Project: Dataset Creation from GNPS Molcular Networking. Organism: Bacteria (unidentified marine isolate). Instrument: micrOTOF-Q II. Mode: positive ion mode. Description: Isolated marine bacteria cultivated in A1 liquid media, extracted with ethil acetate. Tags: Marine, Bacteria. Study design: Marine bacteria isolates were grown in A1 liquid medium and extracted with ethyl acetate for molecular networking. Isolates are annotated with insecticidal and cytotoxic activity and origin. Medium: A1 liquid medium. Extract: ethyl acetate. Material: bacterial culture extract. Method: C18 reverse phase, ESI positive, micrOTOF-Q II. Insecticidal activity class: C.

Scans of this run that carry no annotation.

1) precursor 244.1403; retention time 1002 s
103.0527:20 115.0551:54 116.0570:12 117.0597:9 128.0597:59 129.0671:100 130.0712:10 141.0671:37 142.0664:9 155.0644:10 156.0788:15 212.1043:15 244.1401:5

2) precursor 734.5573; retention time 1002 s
255.2085:5 273.2155:8 310.2315:6 326.2650:16 355.2617:75 356.2560:16 373.2736:27 374.2698:15 391.2776:9 426.3205:100 427.3221:28 447.2751:5 699.4828:7 717.5267:26 718.5293:14 719.5469:4

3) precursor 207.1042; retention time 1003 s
91.9672:13 92.0494:33 103.0472:90 104.0503:66 105.0490:52 105.1272:14 107.0793:47 115.0536:100 117.0595:54 120.0328:50 121.0670:52 123.0845:99 129.0677:79 131.0426:33 136.0759:54 149.1097:46 155.0671:34 157.0162:23 191.0483:35

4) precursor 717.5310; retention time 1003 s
256.2019:27 273.1857:25 275.1855:38 292.2240:97 293.2245:39 305.0862:30 306.2068:25 307.2319:34 308.2172:27 310.1271:35 310.2487:32 313.1674:35 314.1501:100 355.2466:97 356.1743:28 356.2712:52 357.1049:29 373.2621:39 437.2414:28 508.3323:30 682.4836:25 715.4055:42

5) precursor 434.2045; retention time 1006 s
96.0813:5 105.0593:6 108.0800:6 119.0886:5 273.1198:100 274.1251:21 282.0804:4 321.2653:6 322.2595:5 332.2335:4 339.2702:12 414.2983:42 415.2924:7 432.2767:6

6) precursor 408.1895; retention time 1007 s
96.0406:21 105.0729:36 107.0765:14 108.0862:16 117.0654:14 130.0655:12 273.1239:100 279.2246:11 293.2265:11 311.2332:38 329.2495:39 337.2622:13 354.2738:31 355.2625:16 357.1214:12 371.2603:21 372.2772:22 374.2119:11 389.2610:48 390.2796:15 406.2409:15 408.1895:18

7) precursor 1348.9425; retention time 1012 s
414.2994:92 415.3045:22 416.3006:6 432.3106:100 433.3133:21 450.3202:27 451.3239:8 899.6317:80 900.6321:46 901.6394:14

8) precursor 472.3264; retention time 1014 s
95.0813:16 105.0669:49 107.0830:22 109.0628:51 111.0371:15 126.0882:14 145.1007:14 149.1030:15 163.1159:20 273.1308:14 381.3326:15 399.3102:23 412.3176:39 416.2827:14 417.3091:14 418.3260:20 436.3201:100 436.4597:14 437.3176:24 454.3211:74 455.3099:20 470.1940:19

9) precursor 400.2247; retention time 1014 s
273.1221:100 274.1311:18 337.2497:5 382.2674:10 398.2202:5 398.3418:34

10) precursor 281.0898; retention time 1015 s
95.0780:11 99.0744:14 107.0425:15 107.1040:11 109.0947:35 113.0341:12 114.0889:12 115.0517:23 119.0833:32 140.0615:42 141.0471:27 165.1350:15 167.0604:26 168.1118:13 185.0942:20 249.0665:100 250.0731:52 262.1403:22 263.1985:67 265.1773:12 267.0423:14 279.1049:20

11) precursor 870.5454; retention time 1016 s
130.0919:12 273.1017:13 284.0600:16 319.2438:33 337.2451:30 338.2425:18 354.2824:66 355.2802:34 400.3092:36 401.2805:25 405.1687:15 414.3023:14 418.2788:23 435.1489:15 436.3103:100 437.2897:63 438.3022:15 450.3103:32 458.2740:16 463.2410:12 577.2821:12 822.2464:13

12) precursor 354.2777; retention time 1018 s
105.0689:68 110.0730:16 111.1086:18 133.0881:20 146.0902:19 261.1488:17 281.0577:16 284.0867:17 286.0829:22 293.0555:17 294.1649:26 295.2299:17 297.1118:16 301.2088:17 303.1790:17 310.2606:17 319.2372:34 336.0825:29 337.2362:34 339.2025:28 352.1233:16 354.2822:100

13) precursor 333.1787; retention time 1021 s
120.0388:6 259.1457:8 287.1386:100 288.1400:21 299.1949:5 333.1805:52

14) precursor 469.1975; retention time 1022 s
100.0688:10 103.0443:4 105.0727:10 109.0971:5 119.0839:8 145.1072:4 266.1276:6 281.2113:5 294.1294:5 295.1219:7 310.1788:4 363.3031:7 381.3162:51 382.3170:14 399.3282:41 400.3275:13 414.2999:35 415.2914:8 417.3355:37 432.3004:14 467.3199:5 469.1952:100

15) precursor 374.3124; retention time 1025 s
100.0738:5 105.0686:10 107.0853:8 119.0823:6 321.2583:17 322.2596:5 339.2679:37 340.2698:11 356.2937:100 357.2957:28

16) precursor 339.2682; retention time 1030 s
91.0468:16 105.0696:70 107.0739:36 111.1091:28 132.0420:23 142.0678:22 147.1135:30 258.1937:32 271.1114:38 275.1840:24 287.2460:16 289.1855:24 298.1978:26 302.2350:30 305.1317:27 306.1655:18 310.1416:24 312.2107:19 319.1644:26 321.0754:16 321.2596:100 337.2251:15

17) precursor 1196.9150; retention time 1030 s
356.2959:4 414.2968:100 415.3011:26 805.6053:50 806.6086:28 807.6115:8

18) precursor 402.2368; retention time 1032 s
108.0811:6 273.1245:100 274.1271:20 402.2368:30

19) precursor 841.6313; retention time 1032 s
320.2352:11 337.2510:25 338.2604:14 354.2793:40 355.2852:30 356.3034:14 372.2848:12 373.2964:12 381.3124:34 390.2971:18 391.2978:16 399.3291:33 414.3038:22 417.3358:31 432.3086:17 433.3099:11 435.3470:11 450.3221:100 451.3261:83 452.3285:11 453.3408:16 826.6491:12

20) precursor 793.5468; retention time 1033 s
273.1247:85 274.1230:26 402.2375:100 403.2414:51 404.2599:10

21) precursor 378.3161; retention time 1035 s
98.0920:16 105.0700:2 106.0728:2 107.0853:2 109.1330:2 122.1030:2 130.0688:2 147.1106:2 260.1881:2 299.2237:2 301.1588:2 301.1929:2 328.1491:4 330.1310:2 341.2799:4 344.2587:2 358.2941:6 361.0820:3 362.2509:2 376.1757:2 376.7227:2 378.3143:100

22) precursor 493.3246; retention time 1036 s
91.0706:9 107.0831:15 118.0580:11 120.0452:9 285.1203:9 295.1649:10 305.1134:10 324.1463:8 332.1146:13 339.2638:11 374.3002:11 377.1131:9 414.3018:100 415.2954:46 419.3172:13 443.2219:9 457.3331:10 461.2602:10 475.2960:11 477.1434:9 491.1790:9 491.3312:32

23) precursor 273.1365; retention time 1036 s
92.0581:42 96.0864:40 103.0540:33 104.0452:29 105.0516:40 108.0158:87 108.0880:38 111.9822:14 112.9872:45 118.0242:30 121.0715:47 124.0458:34 130.0566:28 134.0862:19 137.0535:29 147.1067:34 158.8902:35 255.1972:40 257.1225:49 259.1420:13 271.1181:100 271.2871:81

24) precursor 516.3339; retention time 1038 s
105.0639:11 108.0440:51 122.0739:7 123.0176:7 126.0505:13 273.1032:8 275.1190:8 306.1416:7 318.1928:8 347.0796:8 372.1588:7 419.7083:8 440.2981:7 480.2991:20 483.3383:9 484.1839:7 497.2890:9 498.3142:24 499.3134:18 514.2239:14 514.3818:15 516.3354:100

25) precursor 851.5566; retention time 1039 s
273.1215:78 274.1217:100 275.1273:32 288.0872:17 326.0956:12 333.1882:13 337.1126:12 357.2510:12 384.1650:18 385.1819:12 386.2679:17 402.2330:89 403.2351:75 404.2550:50 405.0963:12 406.1729:15 411.1728:14 414.2979:18 446.2473:14 450.1628:15 450.3154:43 547.2626:12

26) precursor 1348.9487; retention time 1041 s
414.3010:89 415.3038:26 416.3066:4 432.3109:61 433.3137:19 450.3216:74 451.3248:25 899.6352:100 900.6392:61 901.6407:19 902.6463:4

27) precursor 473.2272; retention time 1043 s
108.0820:29 109.0860:21 151.0204:14 273.1202:100 286.1233:15 289.2142:19 317.1578:13 328.2811:20 363.2997:23 381.3144:39 382.3242:46 389.1615:26 399.3308:22 400.3208:25 417.3253:41 418.3316:17 439.2830:17 454.3189:19 455.3234:27 456.3262:22 470.3338:14 471.2684:26

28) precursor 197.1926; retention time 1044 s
91.0504:61 95.0791:53 96.0452:100 97.9997:37 109.0988:61 110.1095:27 115.0471:12 121.0772:37 123.1052:35

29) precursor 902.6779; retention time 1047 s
251.8602:30 283.1671:25 292.1117:29 297.2233:24 307.2591:34 339.2481:38 340.2618:35 414.3145:65 415.2975:67 418.1484:29 450.3140:100 451.3407:30 457.2451:25 472.3295:36 473.3186:32 510.2036:42 512.2213:30 514.2149:38 534.2078:27 560.3242:29 588.0403:26 631.6544:34

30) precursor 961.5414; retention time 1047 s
251.2880:11 271.1067:11 273.1263:9 346.1919:9 371.1591:8 414.3039:12 417.1592:21 418.1479:13 444.3070:9 472.2853:14 475.3048:9 494.2967:11 496.2033:10 510.2608:9 512.2186:100 513.2356:66 514.2244:29 526.2144:10 574.3192:9 586.1933:8 631.2291:8 945.3486:10

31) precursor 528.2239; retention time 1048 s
123.0302:24 166.0422:30 256.0966:13 268.1126:18 269.1127:17 271.1038:57 273.1202:44 305.1136:13 327.2118:50 328.2093:14 332.0470:13 334.1515:16 415.1380:56 431.1270:56 432.1412:58 433.1522:100 434.1603:31 440.1918:14 510.2185:65 511.2097:26 526.2836:13 528.2214:53

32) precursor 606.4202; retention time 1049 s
107.0469:15 133.0878:18 271.2033:10 289.2159:32 291.2426:11 375.1167:8 377.2683:11 439.3292:8 448.2481:12 481.1809:10 483.3327:8 494.2847:14 501.3040:23 535.3740:8 571.3793:100 572.3883:49 573.3936:11 589.1835:9 589.3798:16 590.4019:8 604.2047:12 606.4186:100

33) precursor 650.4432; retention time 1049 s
121.0595:5 133.0763:8 271.2004:9 273.2087:4 275.1412:4 289.2156:20 317.2462:5 333.2447:7 343.1611:4 387.1394:5 392.1562:6 405.2902:6 414.2946:5 416.2462:6 571.4158:4 615.4127:65 616.4189:35 616.6379:5 617.4254:4 633.4191:15 634.4261:13 650.4438:100

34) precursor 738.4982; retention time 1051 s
105.0649:3 133.0812:6 289.2289:5 309.1982:3 323.2569:4 328.1664:35 329.1645:22 330.0948:4 340.2559:3 348.2232:4 349.1149:3 349.2340:3 414.2807:3 450.3275:3 494.2853:3 591.5629:3 613.2286:3 703.4595:25 704.4637:10 721.4821:5 736.4163:4 738.4920:100

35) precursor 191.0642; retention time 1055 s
89.0373:25 92.0549:20 102.0355:100 102.9215:6 105.0650:36 116.0548:10 117.0539:40 118.0619:6 129.0523:12 131.0695:18 143.0528:12 161.0755:18

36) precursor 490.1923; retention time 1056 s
96.0805:5 120.0932:6 273.1212:7 301.2111:5 305.0779:14 315.1026:9 318.1540:6 321.2409:8 326.0579:5 339.1891:5 356.3146:10 357.2979:14 369.1952:7 381.2575:5 387.1090:5 448.0759:5 454.2826:7 456.3350:12 470.1823:5 474.2556:6 488.2450:12 490.1947:100

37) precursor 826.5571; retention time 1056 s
111.0755:17 294.1170:18 308.2366:17 348.2171:24 351.1287:20 356.2876:87 357.2858:40 392.3029:100 393.3145:19 418.1695:21 420.1482:19 428.2858:19 435.3276:18 436.1057:26 436.3191:50 437.1961:32 438.2025:49 439.2096:31 440.2498:31 457.2454:19 503.3760:21 734.5137:21

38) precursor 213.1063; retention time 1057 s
91.0512:12 98.0514:7 99.0155:8 101.0529:8 102.0433:14 103.0501:22 107.0935:8 114.0952:8 115.0529:100 116.0571:8 117.0578:14 118.0578:8 128.0507:16 129.0382:8 136.0652:8 137.0675:8 140.0475:7 140.1120:12 142.0606:9 144.9094:8 164.0424:10 168.0744:7

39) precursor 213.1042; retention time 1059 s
89.0351:10 97.0134:9 102.0442:10 103.0539:11 107.0563:14 114.0170:7 115.0503:100 116.0620:16 117.0625:14 119.0737:6 121.0738:9 122.0780:9 123.0383:12 140.0489:12 170.0831:6 179.0572:10 182.0760:9 211.0845:7

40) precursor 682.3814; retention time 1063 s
290.2141:5 291.0748:100 291.2436:13 292.0740:16 292.2355:7 343.1631:6 356.2858:7 414.3007:20 415.2984:5

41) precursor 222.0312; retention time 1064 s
107.0882:37 109.0540:33 110.0886:47 116.0468:31 119.0751:87 126.0379:41 128.0484:100 128.1312:19 129.0500:39 130.0729:37 131.0487:36 136.9971:29 151.0043:30 161.9615:11 163.0095:30

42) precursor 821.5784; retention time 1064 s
297.0375:5 356.2908:9 379.2935:4 392.3070:12 413.1396:4 414.2918:6 430.2674:100 431.2730:44 432.1029:9 432.2743:43 433.1989:9 433.2968:12 435.2242:5

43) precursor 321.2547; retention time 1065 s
96.0387:41 99.0235:47 102.0397:47 105.0345:42 131.0892:35 133.1059:26 260.1788:45 267.1615:35 273.0986:34 274.1470:41 275.1151:33 279.2351:40 285.2439:25 288.0997:52 288.1783:100 289.2129:24 290.0723:27 294.2045:55 302.0996:83 303.1287:30 303.2216:33 306.0497:24

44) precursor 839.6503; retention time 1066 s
267.2095:23 321.2516:30 339.2677:20 356.3003:48 377.2729:14 392.3195:76 393.3154:22 394.3153:58 395.3138:27 412.3134:84 413.3083:63 414.3116:48 430.3331:23 432.3307:17 448.1937:14 448.3388:100 449.1815:29 449.3444:95 450.3317:99 451.1984:28 451.3332:30 453.2944:61

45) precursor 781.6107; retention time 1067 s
321.2574:9 339.2696:19 356.2948:61 357.2964:13 374.3052:25 375.3059:5 392.3165:100 393.3171:23

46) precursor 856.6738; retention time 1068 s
339.2569:21 340.2637:26 392.3099:54 395.3106:71 414.3196:40 415.3060:20 429.1092:100 448.1766:23 448.3391:65 449.1894:23 449.3458:47 453.2855:55 455.2939:21 465.3558:28 466.3424:66 467.1390:22 467.2513:38 467.3811:29 468.2394:40 469.2755:46 840.6689:28 841.6391:20

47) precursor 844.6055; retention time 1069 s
273.1119:9 332.1589:4 374.3314:5 392.3145:7 414.2928:42 415.2893:18 418.2807:13 421.1739:10 428.0844:5 432.3369:5 439.1354:5 453.1380:6 453.2992:94 454.2990:100 455.1580:5 455.3297:5 455.8841:4 456.2028:8 456.2792:9 457.2401:6 812.3606:5 829.5106:6

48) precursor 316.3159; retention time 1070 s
103.0547:3 105.0700:3 106.0800:6 109.0993:7 121.0991:2 131.0786:3 132.0412:3 149.0811:3 255.1554:6 256.0822:4 265.1916:3 268.1440:3 268.2778:4 282.9810:3 283.1773:4 284.0870:7 285.1089:3 299.1526:3 300.0872:3 310.1068:5 314.2055:7 316.3143:100

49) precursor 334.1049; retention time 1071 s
107.0421:11 111.0481:14 115.0535:13 116.0490:23 144.0468:83 146.0960:11 160.0413:10 261.2526:11 274.0867:100 275.0953:21 275.1748:15 276.1003:17 291.2458:12 301.2218:21 311.0454:13 314.2420:11 315.1055:12 315.2437:24 317.1332:12 317.2346:15 319.2914:18 327.2184:11

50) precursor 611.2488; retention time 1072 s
268.0874:3 281.0996:6 282.0905:4 283.0977:5 287.0998:2 295.1015:3 296.1193:14 297.1209:13 305.1096:2 310.0934:6 311.1307:2 316.2230:6 317.2221:4 327.1378:2 339.1252:6 406.1694:3 456.1664:2 458.1278:4 593.1879:2 608.3629:2 609.3647:3 611.2481:100

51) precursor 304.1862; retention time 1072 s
91.0524:5 98.0201:7 100.0733:8 104.0588:6 105.0310:12 107.1014:9 112.0427:8 115.0528:5 117.0529:8 121.0714:9 136.0881:11 146.1043:8 170.0601:9 259.1473:10 263.1569:8 271.0896:15 275.1077:8 287.1022:7 287.2029:18 289.1455:11 302.0786:9 304.1863:100

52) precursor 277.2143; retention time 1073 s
105.0296:58 105.8899:26 110.0176:62 111.1347:75 115.0762:58 117.0658:100 119.0673:77 205.0972:62 235.7861:16 237.0697:17 257.1917:55 258.0840:56 258.8522:35 260.0912:23 275.1332:36 275.2682:25 277.2142:46

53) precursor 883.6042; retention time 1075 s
453.0791:5 453.2985:79 454.2997:100 455.3007:38 456.2767:5 494.2317:4 495.2026:6

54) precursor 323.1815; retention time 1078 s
105.0636:7 107.0805:4 115.0545:4 131.0871:6 132.0355:3 162.0566:4 258.1774:3 264.0975:3 273.1742:3 275.0404:3 279.1947:12 280.1938:7 281.1950:4 289.1011:8 291.0793:6 294.0750:3 299.2097:5 306.1070:3 307.1853:3 321.0744:5 321.2738:4 323.1791:100

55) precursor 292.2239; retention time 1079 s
91.0527:13 92.0559:31 95.0803:45 103.0501:16 105.0594:25 106.0888:21 107.0828:59 109.0672:28 115.9589:13 116.0477:19 119.0854:32 131.0969:14 161.0464:11 177.1287:9 250.1172:9 259.1523:11 261.0804:12 264.0796:9 275.1987:100 276.1551:21 277.2145:65 278.9938:15

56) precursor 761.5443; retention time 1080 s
331.2347:100 332.2363:22 333.2445:6 453.3026:4

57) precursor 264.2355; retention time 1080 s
91.0473:7 92.0459:12 95.0813:31 104.0468:16 105.0320:100 106.0199:11 107.0662:43 115.0435:19 117.0749:19 118.9901:15 120.0488:10 134.0745:14 136.0303:19 147.8874:6 236.0257:9 262.1634:18

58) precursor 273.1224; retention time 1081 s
91.0454:10 93.0599:10 94.0281:16 95.0341:10 104.0543:7 105.0715:11 107.0294:22 110.0543:20 112.0262:9 119.0151:8 123.0349:87 135.0321:24 151.0393:12 152.0298:7 155.0753:10 166.0489:66 213.0502:9 258.1023:24 259.0943:25 271.1017:17 271.3297:7 273.1235:100

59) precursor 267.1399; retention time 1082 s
91.0541:67 93.0348:38 95.0820:22 98.0965:23 104.0451:26 105.0325:100 106.0322:27 107.0295:29 107.0890:40 109.0972:45 116.0432:22 119.0820:22 121.0524:29 124.1399:30 130.0333:25 132.0427:39 137.1071:24 144.0403:30 176.0591:29 217.0916:36 250.0797:32 255.0748:26

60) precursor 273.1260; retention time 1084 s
91.0460:9 95.0355:16 108.0750:18 109.0991:6 111.1122:5 115.0538:14 120.0785:6 121.1070:9 123.0298:100 126.0253:6 126.1223:5 135.0291:17 136.0217:12 141.0536:6 151.0340:20 166.0500:28 178.0497:7 179.0553:5 256.0914:7 258.1110:11 259.0943:14 273.1243:69

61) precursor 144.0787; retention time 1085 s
85.0014:51 97.0103:38 97.1226:5 112.0374:74 113.0284:100 114.0215:44 125.9078:6 132.9655:11

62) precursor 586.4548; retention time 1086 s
107.0818:12 123.1151:9 133.0838:13 269.1879:8 273.1365:10 297.2354:10 301.1229:7 311.1741:9 355.2561:8 367.1283:10 371.2356:39 373.2440:11 378.2863:9 460.1436:8 507.3997:9 522.1430:9 550.3779:8 551.4130:100 552.4132:54 553.3990:10 570.2340:10 584.3008:13

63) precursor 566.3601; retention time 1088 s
105.0354:6 105.0707:7 107.1002:7 109.1061:10 117.0802:4 271.1131:5 273.1241:8 300.1314:5 305.1248:5 327.1296:6 340.2145:4 420.2395:5 432.2131:6 518.1245:4 530.3916:8 535.1344:5 547.3516:8 548.3967:13 549.3892:5 553.3866:5 564.4022:4 566.3580:100
